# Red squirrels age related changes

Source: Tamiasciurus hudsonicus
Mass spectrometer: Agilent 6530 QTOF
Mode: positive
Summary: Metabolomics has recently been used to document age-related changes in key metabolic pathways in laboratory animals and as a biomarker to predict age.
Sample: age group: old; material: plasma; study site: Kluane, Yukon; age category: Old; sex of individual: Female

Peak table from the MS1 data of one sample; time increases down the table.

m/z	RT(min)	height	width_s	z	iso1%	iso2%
963.692	25.93	1.0e4	14	1	62	-
826.631	25.93	9.9e3	11	1	56	26
848.626	25.93	7.4e3	10	1	59	44
787.607	25.93	6.7e3	16	-	-	-
142.990	25.93	5.1e3	18	-	-	-
406.300	25.93	4.7e3	8	2	50	-
795.632	25.94	2.4e4	7	-	-	-
140.995	25.94	1.2e4	19	-	-	-
797.631	25.94	7.1e3	7	-	-	-
169.984	25.94	5.9e3	18	-	-	-
818.622	25.94	4.8e3	9	-	-	-
759.569	25.94	4.1e3	11	-	-	-
406.304	25.95	4.4e3	8	2	54	-
610.541	25.96	8.6e3	5	1	44	13
159.983	25.96	5.4e3	18	-	-	-
575.504	25.97	1.0e4	5	1	42	20
717.542	25.97	7.4e3	11	1	57	-
506.362	25.99	4.3e3	10	-	-	-
426.793	26.01	1.4e4	8	2	47	-
101.965	26.01	5.4e3	19	-	-	-
715.529	26.02	1.7e4	7	1	51	-
945.682	26.02	1.5e4	12	-	-	-
860.616	26.02	1.5e4	6	1	56	23
776.615	26.02	5.5e3	7	1	59	-
693.545	26.02	4.6e3	7	1	50	-
141.959	26.03	1.2e4	19	-	-	-
894.575	26.03	5.6e3	10	-	-	-
176.953	26.03	4.3e3	17	-	-	-
145.955	26.04	1.7e4	19	-	-	-
967.720	26.04	1.1e4	10	1	70	-
946.686	26.04	9.2e3	12	-	-	-
925.711	26.04	5.2e3	13	1	60	-
952.725	26.04	4.1e3	10	-	-	-
186.981	26.05	1.4e4	19	-	-	-
947.694	26.05	9.2e3	12	-	-	-
167.010	26.05	5.5e3	18	-	-	-
672.576	26.05	4.4e3	15	-	-	-
669.559	26.07	1.9e4	14	1	45	-
951.723	26.07	7.4e3	13	-	-	-
800.889	26.08	8.6e3	6	-	-	-
789.843	26.08	7.6e3	20	-	-	-
186.999	26.09	1.5e4	68	-	-	-
945.966	26.09	1.2e4	13	1	64	-
665.690	26.09	1.0e4	6	1	47	-
811.852	26.09	6.5e3	20	-	-	-
906.015	26.09	3.9e3	7	-	-	-
145.961	26.10	1.7e4	68	-	-	-
426.886	26.10	9.3e3	7	2	53	-
787.857	26.10	6.3e3	4	-	-	-
825.856	26.10	5.1e3	6	-	-	-
823.865	26.10	4.6e3	21	-	-	-
126.987	26.10	4.0e3	26	-	-	-
808.827	26.11	5.9e3	14	-	-	-
894.837	26.11	4.7e3	7	1	69	-
822.874	26.12	7.1e3	12	-	-	-
647.498	26.13	5.0e3	7	1	53	18
99.964	26.14	1.5e4	68	-	-	-
806.873	26.14	1.0e4	6	1	64	-
923.997	26.15	6.8e3	9	-	-	-
937.969	26.15	5.8e3	11	-	-	-
809.836	26.15	5.3e3	12	-	-	-
915.047	26.15	3.8e3	22	-	-	-
906.024	26.16	4.4e3	9	-	-	-
879.990	26.16	4.3e3	11	1	68	-
852.947	26.16	4.1e3	10	1	69	-
820.855	26.17	7.7e3	11	-	-	-
954.023	26.17	6.1e3	20	1	49	-
893.992	26.18	1.0e4	20	1	62	-
925.014	26.18	4.6e3	9	-	-	-
897.025	26.18	4.1e3	13	-	-	-
761.808	26.18	5.9e3	6	1	59	-
965.999	26.18	5.6e3	16	-	-	-
758.782	26.18	4.4e3	15	-	-	-
798.864	26.19	2.2e4	10	-	-	-
616.724	26.19	1.6e4	6	1	45	12
864.904	26.19	5.7e3	10	1	62	-
923.020	26.19	3.9e3	5	-	-	-
594.735	26.20	1.4e4	5	1	48	10
787.845	26.20	7.1e3	5	-	-	-
771.800	26.20	5.9e3	6	-	-	-
757.783	26.20	4.0e3	9	-	-	-
786.832	26.21	1.3e4	14	-	-	-
576.718	26.21	9.3e3	5	1	48	12
777.817	26.21	9.1e3	6	1	60	34
339.354	26.21	4.0e3	5	-	-	-
703.685	26.21	3.9e3	6	1	63	-
619.692	26.22	1.4e4	6	1	42	14
664.767	26.22	1.2e4	7	1	48	-
924.017	26.22	6.7e3	3	-	-	-
773.836	26.22	6.1e3	17	1	49	-
756.806	26.22	5.2e3	6	-	-	-
699.667	26.22	4.8e3	4	1	67	-
650.745	26.22	4.8e3	7	1	54	-
938.971	26.22	3.8e3	10	-	-	-
748.833	26.23	2.4e4	6	1	49	-
569.513	26.23	1.1e4	6	1	35	16
329.303	26.23	9.9e3	6	2	45	-
812.856	26.23	4.8e3	22	-	-	-
714.649	26.23	4.8e3	3	-	-	-
948.993	26.23	7.9e3	19	-	-	-
770.826	26.23	6.3e3	8	-	-	-
772.839	26.24	1.2e4	8	-	-	-
804.872	26.24	4.7e3	8	-	-	-
926.009	26.24	4.6e3	4	-	-	-
947.983	26.26	1.3e4	14	-	-	-
719.765	26.26	9.8e3	14	1	50	-
715.728	26.26	6.5e3	3	1	52	-
733.751	26.26	4.1e3	18	1	58	-
932.027	26.27	4.8e3	14	-	-	-
925.042	26.27	4.7e3	4	-	-	-
802.869	26.28	2.6e4	9	1	52	-
824.866	26.28	1.1e4	10	1	60	27
653.660	26.28	9.7e3	6	1	43	19
922.288	26.28	6.7e3	20	-	-	-
813.914	26.28	6.2e3	8	-	-	-
840.898	26.28	1.1e4	12	1	65	-
730.784	26.28	4.9e3	6	-	-	-
897.036	26.28	4.9e3	3	-	-	-
862.890	26.28	4.8e3	9	-	-	-
880.002	26.28	4.8e3	7	-	-	-
835.909	26.28	4.3e3	23	-	-	-
952.017	26.30	2.1e4	16	1	57	-
814.889	26.30	9.7e3	6	-	-	-
808.840	26.30	5.0e3	10	-	-	-
947.999	26.31	1.1e4	5	-	-	-
836.897	26.31	4.4e3	5	-	-	-
950.001	26.32	1.6e4	21	-	-	-
787.873	26.32	7.5e3	3	-	-	-
851.960	26.32	5.9e3	24	1	72	-
968.027	26.32	5.7e3	11	-	-	-
182.987	26.32	5.7e3	66	-	-	-
832.905	26.32	5.1e3	4	-	-	-
924.041	26.33	7.0e3	14	-	-	-
786.848	26.33	1.1e4	10	-	-	-
951.017	26.33	9.1e3	5	-	-	-
963.997	26.34	1.1e4	7	1	67	-
174.972	26.34	7.5e3	68	-	-	-
819.931	26.34	4.0e3	6	-	-	-
909.835	26.34	4.0e3	10	-	-	-
141.000	26.35	1.2e4	68	-	-	-
884.026	26.35	1.0e4	16	-	-	-
930.032	26.35	6.5e3	20	-	-	-
925.065	26.35	5.7e3	6	-	-	-
906.045	26.35	4.6e3	8	-	-	-
908.042	26.35	4.2e3	5	-	-	-
715.739	26.35	4.2e3	5	-	-	-
779.840	26.35	4.1e3	5	1	73	-
944.005	26.35	4.0e3	13	-	-	-
369.428	26.36	1.6e4	22	-	-	-
637.664	26.36	1.4e4	4	1	40	17
669.750	26.37	2.5e4	12	1	52	-
813.906	26.37	4.1e3	6	-	-	-
877.069	26.38	7.4e3	5	-	-	-
966.011	26.38	7.4e3	5	1	60	-
897.044	26.38	5.7e3	5	-	-	-
629.689	26.38	4.5e3	6	1	51	-
758.796	26.38	3.8e3	6	-	-	-
671.762	26.38	1.6e4	11	1	44	17
370.432	26.38	4.9e3	24	-	-	-
897.999	26.39	8.0e3	21	1	68	-
173.976	26.39	7.0e3	68	-	-	-
904.006	26.40	8.1e3	22	-	-	-
925.075	26.40	5.3e3	5	-	-	-
814.897	26.40	4.7e3	6	-	-	-
967.022	26.40	4.2e3	7	-	-	-
133.933	26.40	4.1e3	68	-	-	-
918.009	26.40	3.9e3	13	1	54	-
903.020	26.41	2.4e4	2	-	-	-
952.035	26.41	1.5e4	2	1	62	-
929.030	26.41	6.9e3	20	-	-	-
142.996	26.41	4.9e3	68	-	-	-
880.012	26.41	4.9e3	9	-	-	-
760.796	26.41	4.7e3	23	-	-	-
906.067	26.41	4.2e3	4	-	-	-
908.054	26.41	4.1e3	5	-	-	-
926.030	26.41	4.0e3	11	1	64	-
905.093	26.41	3.9e3	8	-	-	-
718.766	26.42	4.7e3	6	-	-	-
964.015	26.43	9.9e3	7	-	-	-
932.031	26.43	7.2e3	15	1	62	-
946.006	26.43	6.5e3	20	1	64	-
899.010	26.43	4.2e3	5	-	-	-
549.545	26.43	4.0e3	6	1	45	-
808.854	26.46	4.2e3	8	-	-	-
824.919	26.48	5.1e3	8	-	-	-
882.890	26.49	9.6e3	7	1	70	34
846.919	26.49	4.1e3	9	-	-	-
413.413	26.50	2.1e4	7	2	49	-
867.909	26.50	4.7e3	9	-	-	-
862.916	26.50	3.9e3	15	-	-	-
732.824	26.51	8.1e3	6	1	58	-
715.757	26.52	1.1e4	9	1	58	-
591.672	26.52	5.0e3	6	1	40	-
591.667	26.53	4.8e3	5	1	42	-
825.900	26.55	6.2e3	18	-	-	-
929.054	26.56	7.4e3	9	-	-	-
629.703	26.56	5.6e3	5	1	40	-
926.037	26.56	4.2e3	4	-	-	-
964.036	26.56	3.9e3	7	-	-	-
970.068	26.56	3.8e3	13	-	-	-
923.014	26.57	7.2e3	22	-	-	-
924.029	26.57	5.4e3	10	-	-	-
966.040	26.58	5.7e3	16	-	-	-
667.731	26.59	8.1e3	15	1	54	-
812.885	26.60	1.9e4	7	-	-	-
426.425	26.63	1.6e4	7	2	54	-
435.415	26.63	4.6e3	7	2	56	-
908.919	26.63	7.3e3	7	-	-	-
909.907	26.65	6.7e3	5	-	-	-
893.974	26.65	4.0e3	3	-	-	-
138.977	26.66	4.0e3	68	-	-	-
723.810	26.67	4.8e3	6	-	-	-
733.766	26.69	7.9e3	4	1	50	-
852.959	26.70	5.3e3	11	1	65	31
926.028	26.70	4.6e3	16	-	-	-
899.993	26.70	3.9e3	22	-	-	-
159.993	26.72	6.2e3	68	-	-	-
670.755	26.73	7.8e3	5	-	-	-
662.793	26.73	6.9e3	6	1	51	25
825.879	26.73	6.3e3	13	1	53	-
905.093	26.73	4.2e3	4	-	-	-
904.010	26.74	9.6e3	35	-	-	-
828.906	26.74	4.8e3	9	1	74	-
930.047	26.75	7.7e3	22	-	-	-
820.910	26.75	4.9e3	10	-	-	-
551.588	26.75	3.8e3	7	1	37	-
898.018	26.76	6.5e3	12	-	-	-
928.022	26.77	1.5e4	25	-	-	-
931.055	26.78	4.0e3	10	-	-	-
577.670	26.78	1.6e4	7	1	47	-
968.023	26.78	4.4e3	25	-	-	-
750.776	26.78	4.0e3	13	1	52	-
915.989	26.79	1.8e4	9	1	64	32
369.429	26.79	1.8e4	38	-	-	-
612.720	26.79	8.3e3	6	1	44	15
787.875	26.79	7.3e3	3	-	-	-
905.076	26.79	3.9e3	2	-	-	-
971.077	26.80	6.3e3	19	-	-	-
579.594	26.82	1.0e4	6	1	41	-
681.699	26.82	5.1e3	7	1	55	-
759.789	26.82	4.3e3	32	-	-	-
818.911	26.83	6.5e3	13	1	37	-
839.893	26.83	6.1e3	9	1	67	-
972.075	26.83	4.8e3	13	1	54	-
947.989	26.85	2.3e4	20	1	68	-
817.891	26.85	1.9e4	13	-	-	-
838.879	26.85	9.7e3	12	-	-	-
952.021	26.85	8.8e3	9	-	-	-
923.989	26.85	7.1e3	23	-	-	-
824.895	26.85	5.4e3	11	-	-	-
925.025	26.85	4.6e3	11	-	-	-
630.748	26.85	3.9e3	7	1	49	-
787.863	26.86	4.9e3	4	-	-	-
964.007	26.86	4.7e3	20	-	-	-
370.433	26.87	5.7e3	37	-	-	-
893.994	26.87	4.9e3	32	-	-	-
944.001	26.87	3.8e3	9	-	-	-
741.754	26.90	7.4e3	10	1	58	-
836.913	26.90	5.6e3	14	-	-	-
966.012	26.90	4.1e3	27	-	-	-
815.922	26.91	7.1e3	12	-	-	-
926.008	26.91	6.0e3	27	-	-	-
537.525	26.92	4.4e3	7	1	39	-
688.806	26.93	4.0e3	5	1	56	-
802.892	26.93	4.4e3	12	-	-	-
931.034	26.96	3.9e3	25	-	-	-
800.881	26.97	1.0e4	11	-	-	-
801.891	26.97	9.7e3	11	-	-	-
922.290	26.98	7.9e3	19	1	30	-
672.762	26.98	5.2e3	21	1	40	-
906.067	26.98	4.3e3	22	1	59	-
970.031	26.98	3.8e3	25	-	-	-
905.085	26.98	5.6e3	19	-	-	-
670.745	26.99	8.1e3	20	-	-	-
909.832	26.99	4.2e3	27	-	-	-
877.063	27.00	1.1e4	26	-	-	-
897.040	27.00	6.7e3	32	-	-	-
960.259	27.00	6.0e3	5	1	29	16
833.947	27.00	4.5e3	8	1	70	-
900.005	27.00	3.8e3	6	-	-	-
649.642	27.00	3.8e3	4	1	48	-
839.942	27.01	8.3e3	6	1	57	-
954.036	27.02	1.8e4	17	1	62	-
811.861	27.02	6.5e3	3	-	-	-
745.792	27.02	4.7e3	23	1	58	-
143.038	27.03	1.0e4	5	-	-	-
878.043	27.03	8.9e3	20	-	-	-
880.005	27.03	6.0e3	19	1	62	-
733.757	27.03	3.8e3	9	1	60	80
952.026	27.03	9.6e3	10	1	57	-
945.977	27.03	5.2e3	12	-	-	-
176.968	27.03	5.0e3	68	-	-	-
791.913	27.03	4.3e3	4	-	-	-
923.009	27.03	4.2e3	25	-	-	-
783.831	27.04	3.9e3	9	1	76	45
885.030	27.04	3.8e3	30	-	-	-
908.026	27.06	6.6e3	15	-	-	-
789.914	27.07	1.7e4	6	-	-	-
950.008	27.07	1.4e4	32	1	62	-
719.764	27.07	1.1e4	11	1	53	-
786.834	27.07	5.7e3	10	-	-	-
932.038	27.07	5.3e3	23	1	66	-
909.033	27.08	4.6e3	10	-	-	-
788.862	27.08	4.1e3	15	-	-	-
717.749	27.09	7.5e3	25	1	50	-
330.314	27.09	6.5e3	8	-	-	-
701.694	27.09	3.9e3	4	1	69	-
638.747	27.10	2.4e4	7	1	46	14
339.356	27.10	8.6e3	6	1	24	-
666.792	27.11	9.4e3	8	-	-	-
637.657	27.12	6.3e3	9	-	-	-
879.023	27.13	4.3e3	24	-	-	-
873.959	27.13	8.9e3	20	1	65	46
715.738	27.13	8.5e3	9	-	-	-
922.296	27.13	5.6e3	10	1	29	-
900.022	27.13	4.1e3	6	1	63	-
667.727	27.14	1.7e4	6	1	48	-
559.561	27.14	3.9e3	7	1	42	21
934.013	27.15	6.1e3	19	1	55	-
420.416	27.18	1.0e4	4	2	49	-
896.889	27.18	4.3e3	4	-	-	-
953.743	27.18	1.5e4	13	1	63	-
920.743	27.18	1.0e4	11	-	-	-
420.821	27.18	5.0e3	6	-	-	-
950.724	27.20	7.7e3	53	-	-	-
815.695	27.21	6.0e3	9	1	65	-
907.756	27.22	6.3e3	5	-	-	-
901.728	27.23	2.6e4	24	-	-	-
939.731	27.23	3.8e3	45	-	-	-
159.983	27.23	5.9e3	53	-	-	-
899.752	27.24	4.0e3	37	-	-	-
902.734	27.25	1.6e4	25	-	-	-
915.709	27.25	1.4e4	46	1	67	32
896.760	27.25	5.2e3	45	-	-	-
909.547	27.26	3.8e3	4	-	-	-
182.970	27.28	5.6e3	36	-	-	-
786.610	27.28	4.5e3	40	-	-	-
905.784	27.28	4.6e3	10	-	-	-
666.609	27.28	4.4e3	11	-	-	-
763.622	27.30	1.2e4	7	1	55	-
805.605	27.30	5.2e3	8	1	56	30
873.698	27.31	1.0e4	27	1	64	-
879.738	27.31	4.4e3	43	1	58	-
827.690	27.32	1.1e4	5	1	61	-
370.356	27.33	4.8e3	48	-	-	-
868.711	27.33	4.1e3	9	-	-	-
883.764	27.33	1.7e4	49	1	26	-
866.675	27.33	1.5e4	8	1	59	-
719.560	27.34	1.0e4	17	1	47	-
101.965	27.34	5.5e3	53	-	-	-
888.649	27.34	3.9e3	8	-	-	-
876.798	27.37	1.3e4	47	-	-	-
905.797	27.37	5.4e3	13	-	-	-
934.727	27.37	4.9e3	25	-	-	-
904.813	27.41	7.3e3	20	-	-	-
951.729	27.42	1.1e4	37	-	-	-
877.770	27.43	1.1e4	48	-	-	-
864.649	27.43	6.9e3	9	-	-	-
952.737	27.44	6.8e3	36	-	-	-
897.742	27.44	4.8e3	40	-	-	-
865.693	27.45	5.5e3	6	-	-	-
595.471	27.46	1.5e4	36	1	43	-
929.732	27.48	1.2e4	38	1	64	-
834.680	27.48	9.5e3	8	1	67	28
654.640	27.48	5.6e3	7	-	-	-
759.565	27.48	4.8e3	8	-	-	-
909.551	27.48	3.8e3	39	-	-	-
676.622	27.48	7.1e3	7	1	45	-
878.755	27.48	5.5e3	30	-	-	-
947.701	27.49	1.1e4	43	1	62	-
176.953	27.49	4.9e3	53	-	-	-
893.712	27.49	4.2e3	13	-	-	-
173.962	27.50	6.7e3	53	-	-	-
695.570	27.50	4.3e3	11	-	-	-
563.446	27.51	6.0e3	37	-	-	-
145.954	27.52	1.6e4	53	-	-	-
140.995	27.52	1.2e4	53	-	-	-
965.732	27.52	1.0e4	41	1	66	42
657.510	27.52	5.8e3	7	1	46	17
865.719	27.52	4.7e3	27	-	-	-
892.689	27.52	4.4e3	12	-	-	-
631.529	27.53	5.1e3	8	1	44	-
963.713	27.53	3.9e3	53	-	-	-
369.353	27.54	1.6e4	48	-	-	-
787.614	27.54	6.6e3	11	1	60	-
875.708	27.54	5.6e3	53	-	-	-
186.982	27.55	1.4e4	53	-	-	-
169.984	27.55	5.7e3	53	-	-	-
573.432	27.56	5.4e3	8	1	39	-
133.930	27.56	4.1e3	53	-	-	-
791.614	27.56	3.9e3	19	-	-	-
904.796	27.58	7.1e3	8	-	-	-
701.547	27.58	5.1e3	15	-	-	-
604.603	27.59	1.2e4	7	1	43	11
622.616	27.60	1.8e4	8	1	47	12
868.694	27.63	7.6e3	10	1	68	-
759.564	27.67	6.8e3	13	-	-	-
945.697	27.67	6.3e3	16	-	-	-
946.714	27.67	3.9e3	18	-	-	-
874.706	27.67	3.8e3	17	-	-	-
